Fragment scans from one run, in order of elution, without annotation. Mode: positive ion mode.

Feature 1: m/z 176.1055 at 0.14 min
82.0540 = 41, 87.0448 = 9, 88.0220 = 23, 94.0541 = 15, 95.0617 = 14, 108.0698 = 16, 134.0731 = 39, 135.0791 = 100, 147.0819 = 13, 176.1057 = 68

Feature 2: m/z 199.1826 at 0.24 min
81.0709 = 12, 83.0870 = 31, 95.0507 = 22, 100.0772 = 75, 111.1184 = 24, 114.0558 = 14, 135.0823 = 20, 169.0506 = 16, 181.0883 = 22, 199.1808 = 100

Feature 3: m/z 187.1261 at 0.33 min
83.0869 = 24, 88.0221 = 100, 141.0928 = 5, 161.0979 = 21, 187.1290 = 64

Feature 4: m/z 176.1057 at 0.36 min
82.0531 = 34, 87.0452 = 6, 88.0228 = 20, 94.0540 = 19, 95.0619 = 20, 108.0689 = 26, 134.0731 = 48, 135.0792 = 100, 161.0841 = 7, 176.1082 = 89

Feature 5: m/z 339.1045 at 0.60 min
85.0297 = 3, 99.0454 = 2, 120.0825 = 9, 123.0452 = 3, 145.1348 = 5, 166.0882 = 7, 185.0441 = 3, 206.0962 = 8, 261.1341 = 3, 339.1048 = 100

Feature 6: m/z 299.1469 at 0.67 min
83.0502 = 21, 85.0298 = 36, 87.0455 = 75, 89.0608 = 26, 95.0507 = 31, 151.0390 = 72, 167.0727 = 29, 169.0519 = 100, 219.1261 = 27, 255.0569 = 17

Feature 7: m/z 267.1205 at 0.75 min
81.0713 = 33, 85.0299 = 35, 95.0507 = 32, 109.0662 = 30, 123.0458 = 32, 136.0631 = 33, 167.0704 = 100, 203.0028 = 31, 209.0817 = 69, 244.8892 = 43

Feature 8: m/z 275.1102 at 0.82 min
86.0974 = 2, 99.0452 = 2, 137.0251 = 2, 143.1195 = 7, 217.1070 = 4, 231.0328 = 3, 252.9840 = 2, 253.8833 = 3, 259.1156 = 14, 275.1099 = 100

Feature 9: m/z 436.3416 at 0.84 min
123.0455 = 7, 138.0682 = 5, 149.0254 = 100, 150.0283 = 6, 167.0353 = 9, 306.1618 = 33, 352.1510 = 7, 358.8682 = 6, 393.2345 = 6

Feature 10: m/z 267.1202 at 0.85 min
95.0502 = 23, 95.0866 = 23, 99.0453 = 40, 109.0658 = 23, 136.0636 = 57, 167.0723 = 42, 183.0137 = 24, 209.0782 = 100, 243.9694 = 46, 245.0125 = 24

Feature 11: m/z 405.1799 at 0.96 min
167.0704 = 6, 199.0641 = 32, 217.0746 = 57, 227.0590 = 18, 235.0849 = 8, 245.0694 = 100, 246.0729 = 13, 263.0797 = 15, 341.1626 = 9, 359.1806 = 9

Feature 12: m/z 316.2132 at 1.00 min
84.0819 = 7, 87.0452 = 8, 102.0924 = 7, 114.0922 = 7, 123.1185 = 8, 159.0672 = 17, 176.0942 = 19, 216.1230 = 82, 217.1294 = 12, 316.2120 = 100

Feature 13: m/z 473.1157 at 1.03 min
114.0930 = 22, 199.0672 = 37, 217.0748 = 48, 249.0464 = 32, 267.0571 = 54, 285.0729 = 25, 297.0370 = 18, 373.1351 = 41, 391.1465 = 34, 473.1185 = 100

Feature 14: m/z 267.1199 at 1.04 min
95.0506 = 3, 99.0456 = 4, 103.0402 = 3, 109.0662 = 2, 123.0820 = 2, 125.0978 = 4, 143.1084 = 4, 167.0724 = 3, 171.0883 = 4, 267.1199 = 100

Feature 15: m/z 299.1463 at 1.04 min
87.0455 = 60, 89.0612 = 55, 95.0504 = 38, 114.0917 = 100, 133.0875 = 47, 151.0405 = 21, 187.0304 = 46, 205.0413 = 53, 253.1311 = 31, 281.1413 = 46

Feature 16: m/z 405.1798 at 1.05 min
167.0727 = 32, 177.0572 = 19, 181.0497 = 39, 199.0643 = 40, 217.0746 = 53, 227.0618 = 10, 227.0949 = 29, 245.0700 = 100, 246.0774 = 9, 263.0832 = 9

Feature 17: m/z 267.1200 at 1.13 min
95.0503 = 2, 95.0866 = 2, 97.0660 = 1, 99.0456 = 3, 103.0402 = 2, 107.0866 = 2, 109.0661 = 2, 136.0632 = 2, 209.0805 = 1, 267.1198 = 100

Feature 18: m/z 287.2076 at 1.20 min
87.0447 = 20, 90.9780 = 16, 130.0992 = 18, 135.0458 = 17, 182.1567 = 43, 184.1723 = 18, 230.0849 = 25, 245.0444 = 48, 271.1183 = 29, 287.2070 = 100

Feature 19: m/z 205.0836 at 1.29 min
105.0713 = 7, 146.0601 = 19, 147.0416 = 83, 148.0469 = 8, 149.0960 = 18, 151.0408 = 9, 169.0887 = 8, 178.0499 = 17, 188.0705 = 28, 205.0867 = 100

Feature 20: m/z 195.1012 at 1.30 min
89.0602 = 52, 107.0859 = 38, 109.0652 = 26, 135.0440 = 31, 135.0821 = 28, 137.0596 = 37, 149.0960 = 41, 151.0755 = 23, 177.0911 = 31, 195.1040 = 100

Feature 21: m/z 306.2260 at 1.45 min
95.0507 = 28, 99.0456 = 26, 101.0613 = 29, 111.0818 = 20, 143.1069 = 36, 149.0980 = 26, 153.0931 = 40, 207.1380 = 100, 225.1483 = 99, 226.1554 = 23

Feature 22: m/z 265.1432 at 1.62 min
119.0858 = 56, 135.0805 = 91, 161.0983 = 56, 165.0910 = 56, 175.0753 = 100, 175.1142 = 54, 187.1117 = 58, 201.1276 = 53, 203.1066 = 66, 247.1329 = 71

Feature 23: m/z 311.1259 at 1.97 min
151.0390 = 6, 211.0752 = 100, 212.0784 = 17, 225.0910 = 14, 249.0907 = 5, 251.1066 = 8, 253.0856 = 21, 257.0955 = 4, 269.1170 = 4, 275.1063 = 9

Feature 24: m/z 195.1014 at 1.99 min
95.0496 = 47, 107.0495 = 77, 135.0804 = 72, 137.0960 = 41, 151.0386 = 58, 151.0753 = 49, 163.0753 = 50, 167.0702 = 51, 179.0701 = 47, 195.1040 = 100

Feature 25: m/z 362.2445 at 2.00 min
123.0442 = 6, 131.0495 = 3, 137.0596 = 3, 162.0674 = 11, 163.0748 = 3, 165.0544 = 4, 165.0913 = 3, 167.0703 = 5, 313.1075 = 5, 362.2409 = 100

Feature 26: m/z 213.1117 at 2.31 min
83.0861 = 28, 93.0703 = 26, 95.0859 = 67, 107.0494 = 43, 111.0807 = 32, 135.0804 = 27, 155.1066 = 100, 163.0751 = 35, 167.0702 = 97, 195.1039 = 34

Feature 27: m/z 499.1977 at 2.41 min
151.0390 = 21, 153.0182 = 80, 153.0567 = 7, 154.0216 = 8, 155.0361 = 7, 171.0288 = 12, 181.0496 = 7, 185.0809 = 22, 297.0659 = 7, 499.1925 = 100

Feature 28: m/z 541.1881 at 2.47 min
151.0773 = 4, 181.0495 = 100, 182.0529 = 11, 189.0910 = 4, 199.0599 = 4, 209.0806 = 5, 219.1014 = 23, 220.1049 = 6, 289.1067 = 7, 331.1540 = 4

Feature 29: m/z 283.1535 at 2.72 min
95.0860 = 10, 97.0653 = 15, 99.0445 = 100, 123.0806 = 13, 125.0598 = 13, 137.0961 = 11, 165.0909 = 19, 183.1015 = 22, 265.1426 = 11, 283.1516 = 52

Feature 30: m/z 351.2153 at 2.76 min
99.0444 = 19, 107.0871 = 12, 123.0807 = 15, 125.0978 = 14, 149.0980 = 13, 209.1203 = 12, 236.1430 = 12, 293.1788 = 17, 333.2113 = 14, 351.2205 = 100

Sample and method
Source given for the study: environmental samples
Acquired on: Q Exactive
Preparation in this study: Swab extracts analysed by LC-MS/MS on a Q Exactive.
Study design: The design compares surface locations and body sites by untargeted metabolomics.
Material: car surface swab
Area: passenger
Data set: MS Human habitat Group 3
MassIVE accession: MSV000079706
